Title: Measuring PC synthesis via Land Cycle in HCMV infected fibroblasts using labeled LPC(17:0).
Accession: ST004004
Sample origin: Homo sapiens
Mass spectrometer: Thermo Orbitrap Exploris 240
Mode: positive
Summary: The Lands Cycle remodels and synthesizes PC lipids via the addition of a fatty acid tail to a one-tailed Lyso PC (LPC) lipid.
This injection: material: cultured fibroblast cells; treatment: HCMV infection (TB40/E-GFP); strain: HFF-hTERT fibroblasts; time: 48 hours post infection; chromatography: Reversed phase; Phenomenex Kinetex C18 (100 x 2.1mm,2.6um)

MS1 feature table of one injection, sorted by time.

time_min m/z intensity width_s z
6.38 1024.678 5.3e6 4 1
6.38 1046.660 3.8e6 4 1
6.38 876.560 1.3e6 4 1
6.38 881.515 8.9e5 5 1
6.38 502.410 8.6e5 14 1
6.38 697.526 8.0e5 6 1
6.39 771.515 7.9e5 4 1
6.44 625.519 1.1e6 5 1
6.44 340.357 9.3e5 6 1
6.45 902.575 3.5e6 5 1
6.45 907.531 2.2e6 5 1
6.45 885.549 9.6e5 4 1
6.46 678.507 2.3e7 7 1
6.46 702.507 1.4e6 11 1
6.46 700.489 1.1e6 8 1
6.49 797.530 2.0e6 7 1
6.49 775.548 1.1e6 6 1
6.50 701.559 7.0e6 8 1
6.50 792.575 1.9e6 5 1
6.50 339.289 1.2e6 6 1
6.53 677.559 1.4e6 7 -
6.55 862.625 2.2e6 4 1
6.55 884.607 1.7e6 4 1
6.57 728.523 1.6e6 15 1
6.58 689.559 6.0e6 6 1
6.58 719.570 2.4e6 6 1
6.58 536.504 8.1e5 7 1
6.59 704.522 3.8e7 9 1
6.59 726.504 1.9e6 9 1
6.60 883.531 7.3e5 6 1
6.61 859.531 2.0e6 6 1
6.62 854.575 2.6e6 6 1
6.62 577.519 1.9e6 6 1
6.62 429.373 1.7e6 4 1
6.62 837.549 1.2e6 6 1
6.62 878.575 1.2e6 4 1
6.63 778.538 1.1e6 13 -
6.67 693.526 4.1e6 9 1
6.67 716.523 8.9e5 19 1
6.71 462.146 2.1e7 4 1
6.71 445.120 9.5e6 4 1
6.71 359.029 6.3e6 4 1
6.71 880.591 5.1e6 6 1
6.71 907.528 8.2e5 5 1
6.72 429.089 1.5e7 4 1
6.72 692.522 1.0e7 10 -
6.72 885.546 3.2e6 6 1
6.72 603.535 3.0e6 5 1
6.72 863.565 2.0e6 6 1
6.72 341.018 1.8e6 4 1
6.72 373.044 8.2e5 5 1
6.73 537.535 1.2e6 5 1
6.73 226.253 8.0e5 4 1
6.74 730.538 3.6e7 16 1
6.74 754.538 2.7e6 9 1
6.74 531.408 1.6e6 5 1
6.74 928.591 1.2e6 5 1
6.75 764.640 3.0e6 6 1
6.75 752.520 1.8e6 18 1
6.77 904.591 1.1e7 5 1
6.77 909.546 4.6e6 6 1
6.77 627.534 3.4e6 6 1
6.77 887.564 2.9e6 5 1
6.77 931.527 7.7e5 6 1
6.78 726.059 9.9e5 6 -
6.79 804.553 2.0e6 8 1
6.79 742.537 1.0e6 9 -
6.80 703.575 3.1e8 6 1
6.80 725.557 2.0e7 8 1
6.80 729.571 2.0e6 6 -
6.81 718.538 3.0e7 9 1
6.81 530.441 7.3e6 9 1
6.81 614.535 5.5e6 9 1
6.81 369.300 3.7e6 10 1
6.81 700.572 2.7e6 4 1
6.81 722.552 2.3e6 4 1
6.81 682.561 8.8e5 4 1
6.82 776.581 1.7e6 6 1
6.82 793.542 1.3e6 8 -
6.82 740.520 1.1e6 12 -
6.82 741.526 9.9e5 8 -
6.85 1261.814 1.1e6 6 1
6.86 784.510 1.3e6 13 1
6.86 930.607 1.3e6 6 1
6.86 535.397 1.3e6 11 1
6.86 600.520 1.0e6 9 1
6.86 935.562 7.6e5 4 1
6.87 762.528 3.6e6 16 1
6.87 738.507 1.6e6 6 1
6.87 572.488 9.1e5 8 -
6.92 706.538 1.1e8 9 1
6.92 780.554 1.1e7 10 1
6.92 728.520 5.8e6 8 1
6.92 492.477 2.2e6 4 1
6.93 768.554 1.5e6 9 -
6.93 858.526 9.8e5 10 1
6.93 510.488 8.1e5 4 1
6.94 810.526 9.3e5 16 -
6.95 729.591 3.9e6 7 1
6.95 736.586 1.5e6 7 1
6.96 769.558 9.5e5 9 1
6.98 397.331 4.2e6 5 1
6.99 670.598 9.5e6 6 1
6.99 727.573 3.7e6 6 1
6.99 591.460 2.2e6 6 1
6.99 712.488 1.9e6 5 1
6.99 628.551 1.5e6 5 -
6.99 765.526 1.1e6 5 -
7.00 705.591 5.4e7 6 1
7.00 756.554 2.3e7 7 1
7.00 744.553 1.5e7 9 1
7.00 586.504 1.2e7 6 1
7.00 690.507 1.0e7 5 1
7.00 425.362 3.9e6 5 1
7.00 656.583 1.8e6 5 1
7.00 766.534 1.0e6 8 1
7.02 754.535 2.0e7 7 1
7.02 1464.099 2.9e6 3 1
7.02 822.524 2.6e6 5 1
7.02 755.038 1.6e6 4 -
7.02 770.508 9.2e5 6 -
7.05 240.269 5.2e6 4 1
7.05 911.562 3.6e6 5 1
7.05 887.561 1.6e6 5 1
7.06 906.606 1.6e7 4 1
7.06 717.590 6.5e6 7 1
7.06 865.580 2.8e6 4 1
7.07 882.606 5.9e6 4 1
7.07 629.550 5.7e6 4 1
7.07 889.580 4.3e6 5 1
7.07 788.544 3.5e6 17 1
7.07 605.550 3.1e6 4 1
7.07 518.493 3.0e6 4 1
7.07 1466.909 1.9e6 5 1
7.08 1483.936 1.5e6 4 1
7.08 1488.892 7.8e5 4 1
7.09 732.553 6.1e8 11 1
7.09 1237.814 6.0e6 4 1
7.09 836.544 4.0e6 17 1
7.09 794.569 2.3e6 10 1
7.09 932.622 1.5e6 6 1
7.09 776.544 1.4e6 9 1
7.09 1259.796 1.2e6 5 1
7.09 376.212 1.0e6 9 -
7.09 1466.107 9.2e5 9 -
7.10 716.522 2.1e7 6 1
7.10 764.522 1.6e7 4 1
7.10 738.505 1.6e6 8 1
7.10 369.352 1.1e6 6 -
7.11 786.503 1.4e6 4 1
7.13 806.569 3.1e7 7 1
7.13 771.573 2.3e6 16 -
7.14 758.569 2.7e8 12 1
7.14 435.326 3.5e7 4 1
7.14 720.554 3.3e7 10 1
7.14 740.522 1.8e7 4 1
7.14 722.512 9.4e6 4 1
7.14 838.559 2.4e6 9 1
7.14 536.504 1.8e6 4 -
7.14 1490.116 1.1e6 6 1
7.15 1263.830 1.6e7 4 1
7.15 1285.811 2.9e6 6 1
7.15 1280.855 9.0e5 2 1
7.15 828.551 8.5e5 4 1
7.17 506.493 1.9e6 4 1
7.17 762.503 1.5e6 6 1
7.17 920.621 1.0e6 6 1
7.17 744.494 1.0e6 6 1
7.19 266.284 2.6e6 5 -
7.19 631.566 9.3e5 8 1
7.20 804.551 2.2e6 10 1
7.22 780.551 9.6e6 11 1
7.22 909.626 1.3e6 6 1
7.22 913.577 9.6e5 5 -
7.22 848.540 7.3e5 7 1
7.23 782.569 6.5e7 9 1
7.23 832.585 1.5e7 7 1
7.23 790.537 6.1e6 4 1
7.23 770.569 4.6e6 16 -
7.23 704.523 3.4e6 6 1
7.23 690.543 3.3e6 8 1
7.23 814.559 3.2e6 15 1
7.23 719.606 1.5e6 7 -
7.23 1357.834 9.7e5 4 1
7.23 764.558 8.0e5 7 -
7.24 493.408 7.6e5 3 -
7.25 610.184 7.7e5 69 -
7.26 766.538 1.5e7 6 1
7.26 788.519 2.4e6 5 1
7.27 698.512 7.6e5 6 -
7.28 536.165 2.3e7 4 1
7.28 503.107 3.7e6 4 1
7.28 519.139 1.9e6 5 1
7.28 299.062 1.2e6 4 -
7.29 746.569 1.0e8 9 1
7.29 808.585 4.3e7 11 1
7.29 692.559 3.3e6 9 1
7.29 674.512 2.1e6 7 1
7.30 731.606 2.2e7 7 1
7.30 790.559 1.8e7 13 1
7.30 830.567 1.6e6 11 1
7.30 750.584 7.7e5 6 -
7.30 728.603 7.7e5 4 -
7.31 812.542 4.8e6 12 1
7.31 753.588 1.5e6 7 1
7.31 834.525 9.6e5 11 -
7.33 840.574 1.0e6 18 -
7.33 1251.830 9.0e5 4 1
7.33 1106.755 8.7e5 6 1
7.35 730.538 3.3e6 7 -
7.35 792.564 2.5e6 12 -
7.35 778.537 1.5e6 5 1
7.35 564.431 1.3e6 6 1
7.35 502.293 8.9e5 6 1
7.36 369.300 4.1e6 6 1
7.36 692.523 8.3e5 7 1
7.38 558.473 2.4e7 6 1
7.38 642.567 1.5e7 6 1
7.38 397.331 1.0e7 6 1
7.38 770.510 4.8e6 4 1
7.38 563.428 3.8e6 6 -
7.38 628.551 3.3e6 6 1
7.38 600.520 1.6e6 6 1
7.38 425.362 8.7e5 7 -
7.39 784.585 7.6e7 14 1
7.39 772.585 5.0e7 9 1
7.39 748.528 2.4e7 5 1
7.39 834.600 8.3e6 10 1
7.39 716.559 6.3e6 10 1
7.39 794.626 3.9e6 6 1
7.39 614.535 1.2e6 6 -
7.39 820.584 1.0e6 8 1
7.39 679.598 8.6e5 6 -
7.40 734.569 1.4e8 7 1
7.40 756.552 5.9e6 6 1
7.40 796.585 4.4e6 12 1
7.40 794.567 2.3e6 6 1
7.41 720.581 1.6e6 9 -
7.41 757.621 1.4e6 9 -
7.42 538.519 1.5e7 4 1
7.42 560.501 4.6e6 3 1
7.42 639.640 3.5e6 4 1
7.42 502.498 1.9e6 4 1
7.42 564.516 1.1e6 4 -
7.42 934.638 1.0e6 5 1
7.42 665.636 9.0e5 4 1
7.43 520.509 3.5e7 4 1
7.43 746.510 4.1e6 5 1
7.43 1098.013 1.2e6 4 1
7.43 701.531 1.1e6 9 -
7.43 264.269 7.8e5 3 -
7.44 724.527 3.5e7 5 1
7.44 718.574 1.4e7 9 1
7.44 1076.031 1.1e6 2 -
7.44 1448.049 8.4e5 3 1
7.44 1507.091 7.4e5 4 -
7.45 721.645 2.1e6 5 1
7.45 1468.924 1.3e6 4 1
7.45 1320.078 1.0e6 4 1
7.46 766.574 6.1e6 7 1
7.46 742.539 4.6e6 4 1
7.46 1484.105 3.7e6 5 1
7.46 742.573 2.2e6 7 1
7.46 700.527 2.1e6 9 -
7.46 577.519 2.0e6 4 -
7.46 704.558 1.9e6 6 1
7.46 706.574 1.7e6 7 -
7.46 1508.095 1.6e6 5 1
7.46 1442.058 1.5e6 4 1
7.46 1132.770 1.3e6 5 1
7.46 1154.753 1.1e6 4 -
7.46 1485.951 8.5e5 2 -
7.47 718.538 5.9e7 4 1
7.47 774.543 9.7e6 5 1
7.47 740.520 4.3e6 5 1
7.47 763.626 2.8e6 4 -
7.47 822.600 2.3e6 9 1
7.47 1494.147 2.1e6 5 1
7.47 771.575 1.9e6 6 2
7.47 1500.094 1.6e6 4 1
7.47 816.574 1.4e6 12 1
7.47 1490.908 1.1e6 3 -
7.48 663.454 1.0e7 4 1
7.48 744.589 5.8e6 11 1
7.48 733.621 4.2e6 6 -
7.48 680.480 2.3e6 4 1
7.48 798.539 1.8e6 5 -
7.48 820.642 1.2e6 6 1
7.48 1311.852 1.1e6 4 1
7.49 760.585 1.4e9 7 1
7.49 1520.162 3.0e7 3 1
7.49 1478.114 6.7e6 4 1
7.49 764.573 2.7e6 4 1
7.49 1544.160 2.4e6 4 1
7.49 793.593 2.1e6 10 -
7.49 1542.148 1.8e6 2 1
7.49 1436.066 1.8e6 4 -
7.49 1534.115 1.7e6 5 1
7.49 1570.178 1.3e6 7 1
7.49 1151.363 7.5e5 3 2
7.50 782.567 2.9e7 9 1
7.50 768.589 5.6e6 11 -
7.50 804.622 1.6e6 6 -
7.50 850.554 1.2e6 8 -
7.50 712.528 8.9e5 4 -
7.50 1152.366 8.7e5 4 -
7.50 578.522 7.7e5 4 -
7.51 783.068 1.6e6 6 -
7.51 799.545 7.4e5 5 -
7.52 1265.845 8.7e6 4 1
7.52 1510.121 3.1e6 4 1
7.52 783.637 1.1e6 9 -
7.52 688.527 8.9e5 5 -
7.52 1532.096 7.5e5 7 -
7.53 750.543 2.7e7 5 1
7.53 748.585 1.1e7 13 1
7.53 1359.849 3.2e6 6 1
7.53 772.525 3.0e6 6 -
7.53 792.590 3.0e6 14 -
7.53 769.592 2.9e6 9 -
7.53 1354.894 1.3e6 4 1
7.54 1337.866 3.5e6 5 1
7.54 818.606 2.2e6 9 -
7.54 1287.828 1.6e6 6 1
7.54 565.566 1.4e6 5 1
7.54 1527.119 1.1e6 3 -
7.54 1537.137 8.9e5 4 -
7.55 1504.131 2.9e6 5 1
7.55 1494.089 8.1e5 7 1
7.57 744.554 6.0e7 6 1
7.57 766.536 5.3e6 6 1
7.57 1488.100 1.7e6 4 1
7.57 1526.113 1.2e6 5 -
7.57 1510.087 1.0e6 2 1
7.57 1291.862 9.5e5 6 -
7.58 792.554 1.3e7 5 1
7.58 603.535 1.6e6 6 -
7.59 1546.178 3.5e6 8 1
7.59 1530.146 2.7e6 6 1
7.59 1552.130 1.5e6 7 1
7.59 814.535 1.2e6 4 1
7.59 730.574 1.1e6 16 -
7.59 739.547 1.1e6 9 -
7.59 796.077 7.6e5 12 -
7.60 819.609 1.2e6 10 -
7.60 845.675 8.3e5 6 -
7.61 808.582 1.8e7 11 1
7.61 798.600 5.9e6 17 1
7.61 540.535 4.4e6 4 1
7.61 776.560 2.7e6 6 1
7.61 809.085 8.8e5 9 -
7.63 1512.097 1.4e6 6 1
7.63 824.557 1.2e6 8 -
7.63 798.094 1.1e6 6 -
7.64 786.600 5.4e8 9 1
7.64 768.554 4.9e7 5 1
7.64 834.601 1.3e7 8 1
7.64 794.605 8.8e6 10 1
7.64 1554.145 3.5e6 4 1
7.64 1572.195 2.9e6 7 1
7.64 732.590 2.3e6 9 -
7.64 1528.129 1.8e6 7 1
7.64 1536.097 1.7e6 4 1
7.64 830.639 1.1e6 6 -
7.64 1532.155 9.8e5 6 -
7.64 1550.119 9.1e5 6 -
7.64 869.675 7.6e5 2 -
7.65 790.534 4.9e6 4 1
7.65 676.528 1.0e6 6 -
7.65 1558.093 1.0e6 6 1
7.65 1576.133 8.9e5 7 1
7.65 785.086 7.8e5 6 -
7.67 810.601 5.1e7 12 1
7.67 738.543 2.6e6 9 -
7.67 733.593 1.2e6 7 -
7.68 534.524 1.2e6 4 1
7.68 842.591 7.9e5 19 -
7.69 876.570 9.4e5 9 -
7.70 268.300 2.6e6 4 1
7.70 832.583 2.3e6 9 -
7.70 754.536 1.2e6 6 1
7.72 1108.771 3.4e6 4 1
7.72 1130.753 2.5e6 4 1
7.72 816.550 1.2e6 5 1
7.73 764.640 1.0e7 4 1
7.73 794.569 6.3e6 5 1
7.73 537.535 3.4e6 4 1
7.73 748.526 2.4e6 5 1
7.73 860.616 1.4e6 14 1
7.74 726.543 1.4e7 4 1
7.74 718.574 7.8e6 11 1
7.74 824.616 2.1e6 12 1
7.74 809.652 1.8e6 8 -
7.74 758.605 8.4e5 10 1
7.74 638.656 8.0e5 4 1
7.75 702.543 2.8e7 6 1
7.75 610.184 5.0e6 4 1
7.75 724.525 4.6e6 6 1
7.75 820.621 1.3e6 14 1
7.75 797.652 1.2e6 7 1
